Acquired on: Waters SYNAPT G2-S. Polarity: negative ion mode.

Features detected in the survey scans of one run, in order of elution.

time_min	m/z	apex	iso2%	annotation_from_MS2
4.18	378.9190	1.1e3	-
4.26	174.9560	6.4e3	-
4.26	112.9853	3.6e3	-
4.32	500.2695	3.2e3	-
4.45	243.8803	9.6e2	-
4.51	514.2866	1.8e3	-
4.51	452.9237	1.1e3	-
4.73	377.0702	2.0e3	-
4.78	242.9438	1.5e3	-
4.84	365.8878	8.2e2	-
4.92	209.0949	1.0e4	-
4.92	277.0825	1.0e3	-
4.98	316.9483	2.2e3	-
4.98	310.9314	1.1e3	-
5.06	514.2859	1.3e3	-
5.06	207.9315	8.5e2	-
5.06	101.9407	8.4e2	-
5.25	151.9232	1.0e3	-
5.31	145.9307	3.1e3	-
5.39	165.9790	5.4e4	8
5.39	394.8877	7.7e3	-
5.39	396.8860	4.8e3	-
5.39	134.0067	2.5e3	-
5.39	289.8857	1.3e3	-
5.39	398.8832	8.6e2	-
5.52	235.9263	1.9e3	-
5.72	201.1138	1.9e3	-
6.05	511.2577	3.0e3	-
6.05	608.3224	9.3e2	-
6.05	848.5330	8.9e2	-
6.13	747.5688	3.1e3	16
6.13	830.5225	2.6e3	-
6.13	826.4910	1.5e3	-
6.13	828.5028	1.1e3	-
6.13	812.5112	1.0e3	-
6.13	687.5474	1.0e3	-
6.19	660.3456	9.0e3	-
6.19	530.2818	5.2e3	-
6.19	786.2366	2.2e3	-
6.25	514.2873	5.9e6	10
6.25	582.2743	1.7e5	8
6.25	650.2621	1.6e4	-
6.25	718.2495	5.5e3	-
6.25	613.2037	5.4e3	-
6.25	654.2042	5.2e3	-
6.25	510.2549	3.3e3	-
6.33	296.6178	4.7e4	-
6.33	297.6172	7.2e3	-
6.33	824.5475	1.4e3	-
6.33	794.5754	8.1e2	-
6.39	512.2710	5.4e5	-
6.39	580.2586	3.1e4	-
6.39	802.5633	1.3e4	-
6.39	826.5629	6.8e3	-
6.39	648.2459	6.5e3	-
6.39	828.5773	3.9e3	-
6.39	736.4938	3.2e3	-
6.39	528.2649	2.2e3	-
6.39	760.4964	1.7e3	-
6.39	288.6211	1.4e3	-
6.39	800.5470	1.0e3	-
6.47	762.5104	4.4e4	-	PE 38:6, C43H74NO8P [M-H]-
6.47	738.5101	1.7e4	-	PE 36:4, C41H74NO8P [M-H]-
6.47	714.5104	1.2e4	-
6.47	740.5240	9.1e3	-
6.47	804.5766	9.0e3	15
6.47	663.3409	4.8e3	-
6.47	778.5618	1.4e3	-
6.47	786.5087	1.3e3	-
6.47	771.5744	1.1e3	-
6.47	846.4773	9.4e2	-
6.47	722.5156	8.9e2	-
6.53	764.5236	2.2e4	-
6.53	742.5407	1.9e4	20
6.53	788.5259	9.0e3	-
6.53	830.5943	7.9e3	-
6.53	830.4987	7.6e3	-
6.53	716.5238	4.0e3	-
6.53	677.3561	2.9e3	-
6.53	488.3119	2.2e3	-
6.53	752.5262	1.2e3	-
6.53	776.5268	9.9e2	-
6.61	766.5407	6.1e4	17
6.61	647.3449	2.0e4	12
6.61	790.5407	1.8e4	23
6.61	715.3322	4.0e3	-
6.61	794.5697	2.6e3	-
6.61	804.4806	1.2e3	-
6.61	816.5537	9.2e2	-
6.61	750.5456	9.1e2	-
6.67	498.2902	9.1e5	7
6.67	566.2781	3.6e4	-
6.67	547.2937	2.1e3	-
6.67	492.2429	2.1e3	-
6.67	549.3050	8.0e2	-
6.73	514.2863	7.3e6	13
6.73	582.2725	1.0e5	-
6.73	718.2471	2.0e3	-
6.73	559.2955	1.3e3	-
6.81	496.2751	2.8e4	-
